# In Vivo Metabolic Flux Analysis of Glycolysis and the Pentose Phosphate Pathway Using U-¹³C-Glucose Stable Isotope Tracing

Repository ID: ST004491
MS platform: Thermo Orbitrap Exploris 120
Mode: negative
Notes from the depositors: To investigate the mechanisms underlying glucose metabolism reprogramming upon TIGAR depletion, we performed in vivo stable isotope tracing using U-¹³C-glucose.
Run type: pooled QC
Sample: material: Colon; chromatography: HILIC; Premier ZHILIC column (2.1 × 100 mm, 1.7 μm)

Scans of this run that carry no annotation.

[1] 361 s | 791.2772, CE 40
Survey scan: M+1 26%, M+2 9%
(59.0139 26)
(78.9591 34)
(96.9701 7)
(122.9856 14)
(168.0435 27)
(201.0718 49)
(202.0788 100)
(203.0872 88)
(242.0809 14)
(445.0938 7)

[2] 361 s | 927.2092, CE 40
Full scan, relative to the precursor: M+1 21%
(78.9591 11)
(96.9617 4)
(96.9695 30)
(176.9369 4)
(194.9465 7)
(201.0715 46)
(202.0788 100)
(203.0868 88)
(280.0362 8)
(617.7066 4)

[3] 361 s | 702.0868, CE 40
(78.9594 8)
(96.9701 8)
(201.0718 57)
(202.0788 100)
(203.0876 86)
(217.8596 4)
(287.7435 4)
(313.8198 16)
(357.8465 11)
(416.9189 5)

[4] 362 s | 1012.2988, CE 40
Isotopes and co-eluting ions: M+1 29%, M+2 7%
(78.9589 24)
(96.9697 65)
(201.0718 43)
(202.0788 100)
(202.1031 4)
(203.0870 83)
(241.1384 3)
(280.0356 26)
(548.0262 3)
(606.8214 3)

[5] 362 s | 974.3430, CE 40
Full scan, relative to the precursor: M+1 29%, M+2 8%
(78.9594 12)
(107.1080 3)
(122.9854 7)
(168.0438 5)
(201.0712 44)
(202.0788 100)
(202.9505 4)
(203.0867 90)
(628.1534 6)
(789.1773 3)

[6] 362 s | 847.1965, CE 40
(59.0140 9)
(78.9593 14)
(89.8725 3)
(122.9860 11)
(130.0559 3)
(168.0439 8)
(201.0714 48)
(202.0788 100)
(203.0871 90)
(475.1830 3)

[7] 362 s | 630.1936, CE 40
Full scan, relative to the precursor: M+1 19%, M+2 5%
(59.0140 5)
(78.9591 24)
(96.9702 4)
(122.9852 20)
(168.0434 5)
(201.0716 44)
(202.0788 100)
(203.0869 91)
(204.9888 9)
(626.4795 3)

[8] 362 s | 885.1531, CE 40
(71.9676 3)
(78.9592 10)
(96.9700 14)
(122.9854 4)
(160.1512 3)
(201.0714 42)
(202.0568 3)
(202.0788 100)
(203.0869 99)
(313.8190 6)

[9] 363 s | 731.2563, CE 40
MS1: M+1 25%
(78.9592 29)
(96.9700 7)
(122.9854 23)
(168.0438 5)
(201.0713 42)
(202.0788 100)
(202.9524 6)
(203.0873 80)
(306.0492 3)
(445.0908 4)

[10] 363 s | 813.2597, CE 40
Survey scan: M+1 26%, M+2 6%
(78.9592 14)
(122.9859 9)
(168.0433 5)
(201.0717 42)
(202.0788 100)
(203.0870 95)
(204.9903 4)
(350.0341 3)
(717.3577 4)

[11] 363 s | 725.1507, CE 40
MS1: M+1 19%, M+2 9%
(78.9593 9)
(90.9498 3)
(96.9697 7)
(98.0012 3)
(201.0716 48)
(201.0936 5)
(202.0536 4)
(202.0788 100)
(203.0869 88)
(620.1750 4)

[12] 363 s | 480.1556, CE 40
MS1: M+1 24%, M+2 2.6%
(58.0299 4)
(128.0359 12)
(143.0465 16)
(201.0715 45)
(202.0788 100)
(203.0870 96)
(207.0597 8)
(210.0906 4)
(254.0806 4)
(272.0885 16)

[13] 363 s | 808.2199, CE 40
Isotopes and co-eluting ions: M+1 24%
(78.9593 9)
(96.9700 11)
(144.9930 3)
(201.0715 49)
(202.0788 100)
(203.0870 75)
(259.0229 19)

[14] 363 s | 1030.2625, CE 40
(55.0347 3)
(60.9025 3)
(122.9855 9)
(171.9106 3)
(181.0339 3)
(201.0715 46)
(202.0788 99)
(203.0869 100)
(826.7379 3)

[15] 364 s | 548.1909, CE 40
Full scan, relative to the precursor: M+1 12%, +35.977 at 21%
(93.9798 2)
(122.9855 4)
(201.0715 54)
(202.0533 4)
(202.0788 100)
(202.1598 2)
(203.0869 95)
(221.8021 2)
(242.2968 2)

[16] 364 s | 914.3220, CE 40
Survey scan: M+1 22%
(78.9594 8)
(122.9854 3)
(201.0714 55)
(202.0788 100)
(203.0524 3)
(203.0870 92)
(251.2030 2)
(439.1318 2)
(628.1550 2)

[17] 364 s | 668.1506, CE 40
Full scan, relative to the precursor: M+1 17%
(78.9591 6)
(96.9604 7)
(96.9687 3)
(201.0716 48)
(202.0542 2)
(202.0788 100)
(203.0870 95)
(226.1641 2)
(298.7696 2)
(623.1520 2)

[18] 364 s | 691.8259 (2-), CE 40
(56.8206 2)
(87.0251 2)
(90.3761 2)
(201.0712 54)
(202.0788 100)
(202.1035 3)
(203.0871 94)
(674.3219 2)
(682.8105 4)
(691.8282 5)

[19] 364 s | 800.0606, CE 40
(96.9602 14)
(165.0000 2)
(201.0715 55)
(202.0540 5)
(202.0788 100)
(203.0291 2)
(203.0869 89)
(273.0354 2)
(341.1082 2)

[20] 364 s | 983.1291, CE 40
(68.0728 2)
(96.9605 15)
(96.9690 3)
(201.0717 48)
(202.0788 100)
(203.0871 96)
(219.0815 3)
(495.4749 2)
(558.0060 2)
(596.0536 2)

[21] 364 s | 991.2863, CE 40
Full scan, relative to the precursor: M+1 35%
(96.9701 5)
(151.0232 2)
(184.2338 2)
(201.0714 53)
(202.0538 3)
(202.0788 100)
(203.0870 98)
(219.0815 3)
(242.9002 2)
(259.0222 3)

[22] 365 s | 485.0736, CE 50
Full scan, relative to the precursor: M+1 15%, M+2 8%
(70.0871 2)
(78.9592 3)
(96.9604 10)
(110.9758 5)
(201.0714 49)
(202.0538 3)
(202.0788 100)
(203.0869 92)
(234.8311 2)
(369.3286 2)

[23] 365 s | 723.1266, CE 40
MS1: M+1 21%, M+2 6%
(78.9596 2)
(96.9604 22)
(173.9478 2)
(201.0714 50)
(202.0539 4)
(202.0788 100)
(203.0871 87)
(219.0827 2)
(259.0236 5)
(356.9917 6)

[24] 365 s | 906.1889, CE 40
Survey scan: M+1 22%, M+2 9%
(96.9605 10)
(96.9694 3)
(201.0717 49)
(202.0539 3)
(202.0788 100)
(203.0519 3)
(203.0869 93)
(219.0819 3)
(259.0229 3)
(356.9914 2)

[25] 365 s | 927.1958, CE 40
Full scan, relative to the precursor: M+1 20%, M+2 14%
(96.9603 13)
(201.0715 50)
(202.0788 100)
(202.9777 2)
(203.0870 98)
(330.3491 2)
(377.9917 2)
(692.7685 2)
(734.6051 2)

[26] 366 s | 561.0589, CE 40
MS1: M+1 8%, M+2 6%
(96.9603 17)
(120.9984 2)
(175.9040 2)
(194.9270 3)
(201.0711 51)
(202.0788 100)
(203.0872 94)
(280.0284 2)
(467.2752 2)

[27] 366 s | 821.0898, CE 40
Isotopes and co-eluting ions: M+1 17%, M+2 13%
(67.0664 2)
(96.9602 24)
(201.0717 52)
(202.0788 100)
(203.0524 2)
(203.0872 99)
(219.0811 4)
(292.9896 2)
(339.8219 2)
(567.9607 2)

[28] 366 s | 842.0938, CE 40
(96.9601 19)
(146.8349 2)
(201.0246 2)
(201.0715 52)
(202.0540 4)
(202.0788 100)
(203.0871 94)
(377.9945 3)

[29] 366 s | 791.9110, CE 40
(78.9591 4)
(138.9607 3)
(201.0714 49)
(202.0788 100)
(203.0870 92)
(422.8554 3)
(511.7220 4)
(610.0546 4)
(615.0485 3)
(673.0435 4)

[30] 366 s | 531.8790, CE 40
(96.9603 8)
(155.9646 4)
(171.8881 5)
(201.0716 51)
(202.0788 100)
(202.1034 4)
(203.0872 86)
(251.8489 5)
(258.0978 3)
(387.7872 4)

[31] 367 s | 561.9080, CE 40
(78.9594 18)
(201.0717 46)
(202.0788 100)
(203.0870 93)
(216.8615 12)
(232.8562 13)
(294.8120 76)
(312.8228 35)
(543.8964 28)
(561.9099 24)

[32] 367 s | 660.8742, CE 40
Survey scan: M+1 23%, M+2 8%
(201.0712 45)
(202.0788 100)
(203.0868 84)
(233.8532 8)
(295.8102 11)
(313.8204 15)
(482.9414 11)
(544.8922 6)
(562.9078 21)
(580.9160 9)

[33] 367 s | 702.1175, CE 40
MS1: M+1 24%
(66.9747 3)
(78.9589 4)
(96.9699 9)
(201.0713 55)
(202.0788 100)
(203.0868 97)
(259.0226 5)
(296.8117 4)
(606.8032 4)

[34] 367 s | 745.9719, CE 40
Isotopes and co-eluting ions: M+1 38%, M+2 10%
(78.9593 16)
(201.0715 53)
(202.0788 100)
(203.0869 90)
(233.8529 22)
(295.8092 39)
(313.8198 59)
(544.8952 29)
(562.9054 50)
(576.9197 26)

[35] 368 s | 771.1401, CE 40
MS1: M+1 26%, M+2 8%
(78.9592 10)
(158.9261 4)
(197.0528 4)
(201.0712 48)
(202.0788 100)
(203.0869 93)
(583.3621 3)
(588.0792 9)
(618.6308 4)
(677.1278 4)

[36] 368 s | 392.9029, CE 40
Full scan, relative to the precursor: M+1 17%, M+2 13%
(78.9591 9)
(198.9055 7)
(201.0714 4)
(202.0788 7)
(203.0868 7)
(260.8612 21)
(278.8718 100)
(296.8824 4)
(374.8931 3)
(392.9037 27)

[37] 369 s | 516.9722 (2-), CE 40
(78.9591 100)
(134.0475 24)
(158.9256 57)
(202.0788 35)
(203.0871 34)
(260.8614 33)
(278.8719 48)
(426.0228 58)
(509.9481 24)
(607.9238 21)

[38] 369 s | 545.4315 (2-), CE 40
(78.9592 100)
(96.9699 13)
(134.0476 13)
(201.0717 18)
(202.0788 44)
(203.0870 46)
(211.0020 6)
(346.0563 36)
(433.7676 6)
(744.8055 7)

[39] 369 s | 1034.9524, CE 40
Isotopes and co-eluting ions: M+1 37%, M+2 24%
(158.9257 29)
(201.0717 35)
(202.0788 97)
(203.0867 82)
(260.8612 60)
(278.8718 100)
(340.8274 83)
(509.9486 21)
(589.9146 59)
(687.8906 65)

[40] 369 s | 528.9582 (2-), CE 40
(78.9591 100)
(134.0474 20)
(201.0715 23)
(202.0788 54)
(203.0870 47)
(278.8722 53)
(279.8727 46)
(510.9491 32)
(528.9600 66)
(546.9702 13)

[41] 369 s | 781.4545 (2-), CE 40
(78.9591 51)
(134.0472 17)
(158.9255 97)
(201.0711 51)
(202.0788 91)
(203.0869 100)
(272.9577 11)
(408.0094 16)
(426.0212 35)
(505.9883 56)

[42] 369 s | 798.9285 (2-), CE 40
(78.9592 40)
(134.0475 11)
(158.9256 100)
(201.0716 44)
(202.0788 91)
(203.0871 87)
(408.0128 17)
(426.0250 9)
(433.7665 8)
(505.9894 56)

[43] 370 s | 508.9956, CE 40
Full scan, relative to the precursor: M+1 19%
(78.9590 69)
(80.9631 10)
(134.0467 10)
(158.9254 100)
(160.9297 43)
(201.0714 25)
(202.0788 51)
(203.0870 43)
(411.0202 23)
(508.9965 24)

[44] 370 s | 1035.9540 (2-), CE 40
(78.9592 13)
(158.9254 23)
(201.0715 50)
(202.0788 98)
(203.0871 100)
(278.8728 21)
(340.8282 24)
(505.9893 13)
(590.9138 15)
(688.8922 19)

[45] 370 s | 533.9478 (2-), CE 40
(78.9592 38)
(158.9256 73)
(201.0715 47)
(202.0788 100)
(203.0869 93)
(313.8215 19)
(408.0125 11)
(505.9876 26)
(544.8971 11)
(562.9078 14)

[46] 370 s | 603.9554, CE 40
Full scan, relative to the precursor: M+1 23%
(78.9590 15)
(201.0716 50)
(202.0788 100)
(203.0869 87)
(276.8393 62)
(294.8495 10)
(331.9282 8)
(390.8727 9)
(525.9254 36)
(543.9358 51)

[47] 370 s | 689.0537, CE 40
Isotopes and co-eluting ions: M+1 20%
(78.9592 21)
(134.0475 4)
(158.9254 43)
(176.9374 6)
(201.0246 4)
(201.0710 54)
(202.0788 100)
(203.0867 92)
(408.0120 8)
(505.9869 32)

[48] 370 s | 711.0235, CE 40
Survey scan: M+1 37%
(201.0716 48)
(202.0788 100)
(203.0870 99)
(260.8614 16)
(278.8716 40)
(509.9491 16)
(527.9638 18)
(541.9760 21)
(559.9811 14)
(711.0236 8)

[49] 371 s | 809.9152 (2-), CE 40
(78.9592 24)
(134.0478 10)
(158.9260 18)
(201.0715 49)
(202.0788 100)
(203.0871 86)
(328.0481 5)
(346.0533 4)
(426.0211 14)
(505.9877 4)

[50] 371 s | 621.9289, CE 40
(59.9144 4)
(78.9589 5)
(112.9578 4)
(201.0709 56)
(202.0788 100)
(203.0868 94)
(294.8134 6)
(307.9629 4)
(312.8240 4)
(561.9039 5)

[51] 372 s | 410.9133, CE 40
(52.8949 3)
(201.0717 40)
(202.0788 100)
(203.0869 81)

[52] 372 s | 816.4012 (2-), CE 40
(78.9594 12)
(124.2569 4)
(158.9259 28)
(201.0715 55)
(202.0788 100)
(203.0867 88)
(347.2089 4)
(408.0144 5)
(505.9900 13)
(1226.1699 4)

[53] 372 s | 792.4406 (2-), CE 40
(55.9936 3)
(77.9360 3)
(78.9593 7)
(134.0472 4)
(158.9255 6)
(201.0713 54)
(202.0788 100)
(203.0871 87)
(334.1445 3)
(606.7335 4)

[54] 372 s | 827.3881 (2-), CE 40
(78.9591 21)
(134.0476 8)
(158.9258 16)
(170.6826 3)
(201.0715 42)
(202.0788 100)
(203.0870 99)
(426.0229 12)
(544.8417 4)
(723.0823 3)

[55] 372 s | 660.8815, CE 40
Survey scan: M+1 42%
(78.9594 7)
(201.0714 45)
(202.0788 100)
(203.0868 97)
(233.8536 8)
(295.8096 12)
(313.8191 20)
(544.8981 12)
(562.9073 32)
(580.9163 4)

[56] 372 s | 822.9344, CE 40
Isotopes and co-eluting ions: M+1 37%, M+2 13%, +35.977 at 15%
(78.9593 6)
(201.0713 45)
(202.0788 100)
(203.0871 89)
(233.8536 13)
(295.8097 10)
(313.8192 18)
(475.8746 17)
(544.8963 7)
(562.9067 17)

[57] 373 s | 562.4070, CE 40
(78.9591 61)
(201.0711 43)
(202.0788 80)
(203.0869 80)
(294.8116 100)
(295.8091 49)
(312.8220 52)
(313.8199 78)
(543.8976 37)
(544.8958 65)

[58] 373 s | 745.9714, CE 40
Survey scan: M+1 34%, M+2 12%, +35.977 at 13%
(78.9593 12)
(201.0710 46)
(202.0788 100)
(203.0868 96)
(233.8540 9)
(295.8090 17)
(313.8206 29)
(544.8911 11)
(562.9074 23)
(576.9214 7)

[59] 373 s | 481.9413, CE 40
(78.9590 39)
(201.0716 49)
(202.0788 100)
(203.0869 78)
(217.8583 19)
(233.8536 64)
(251.8654 18)
(332.8872 11)
(350.8972 21)
(368.9109 17)

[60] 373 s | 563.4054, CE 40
(78.9592 38)
(201.0713 22)
(202.0788 47)
(203.0870 44)
(233.8539 27)
(295.8097 60)
(313.8204 100)
(350.8961 16)
(409.8413 18)
(544.8960 78)
